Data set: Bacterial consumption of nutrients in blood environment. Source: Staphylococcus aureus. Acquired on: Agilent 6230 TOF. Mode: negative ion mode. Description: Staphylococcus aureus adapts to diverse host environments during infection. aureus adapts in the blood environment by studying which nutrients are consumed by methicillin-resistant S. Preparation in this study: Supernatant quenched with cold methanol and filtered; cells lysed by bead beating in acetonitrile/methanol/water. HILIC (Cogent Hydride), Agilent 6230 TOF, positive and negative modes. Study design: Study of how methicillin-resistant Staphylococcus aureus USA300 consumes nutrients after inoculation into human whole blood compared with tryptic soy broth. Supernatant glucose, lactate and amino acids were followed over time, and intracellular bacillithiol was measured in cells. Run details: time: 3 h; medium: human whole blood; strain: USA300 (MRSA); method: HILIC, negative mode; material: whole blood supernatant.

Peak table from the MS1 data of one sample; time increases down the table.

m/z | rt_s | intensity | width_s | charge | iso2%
763.475 | 213 | 1.9e4 | 50 | - | -
268.901 | 213 | 9.9e3 | 59 | - | -
220.960 | 213 | 8.5e3 | 38 | - | -
212.012 | 213 | 8.5e3 | 11 | - | -
323.097 | 213 | 7.4e3 | 16 | - | -
679.391 | 213 | 6.2e3 | 56 | - | -
133.939 | 214 | 2.0e4 | 15 | - | -
1037.986 | 214 | 9.2e3 | 16 | - | -
72.943 | 214 | 7.7e3 | 78 | - | -
736.456 | 215 | 2.8e4 | 53 | - | -
737.454 | 215 | 2.4e4 | 59 | - | -
235.090 | 215 | 1.2e4 | 17 | - | -
251.078 | 215 | 8.0e3 | 12 | - | -
699.475 | 215 | 7.9e3 | 62 | - | -
183.029 | 216 | 8.9e3 | 11 | - | -
110.987 | 216 | 8.6e3 | 26 | - | -
627.552 | 216 | 7.1e3 | 69 | - | -
396.144 | 217 | 9.5e3 | 52 | - | -
762.472 | 218 | 3.6e4 | 51 | - | -
171.054 | 218 | 3.1e4 | 63 | - | -
221.901 | 218 | 1.5e4 | 76 | - | -
573.494 | 218 | 1.4e4 | 63 | - | -
178.938 | 218 | 1.1e4 | 7 | - | -
343.885 | 218 | 7.7e3 | 43 | - | -
566.158 | 219 | 1.0e4 | 16 | - | -
201.052 | 219 | 8.4e3 | 6 | - | -
314.903 | 219 | 7.8e3 | 25 | - | -
193.023 | 219 | 7.0e3 | 14 | - | -
224.520 | 219 | 6.8e3 | 7 | - | -
204.036 | 219 | 6.6e3 | 26 | - | -
216.034 | 219 | 6.6e3 | 9 | - | -
345.882 | 219 | 6.2e3 | 38 | - | -
549.166 | 220 | 3.6e4 | 15 | 1 | -
116.929 | 220 | 3.4e4 | 102 | - | -
601.137 | 220 | 3.0e4 | 14 | 1 | -
659.095 | 220 | 1.2e4 | 13 | 1 | 59
721.095 | 220 | 8.8e3 | 15 | - | -
164.007 | 220 | 7.8e3 | 22 | - | -
397.149 | 220 | 6.7e3 | 38 | - | -
254.916 | 220 | 6.4e3 | 11 | - | -
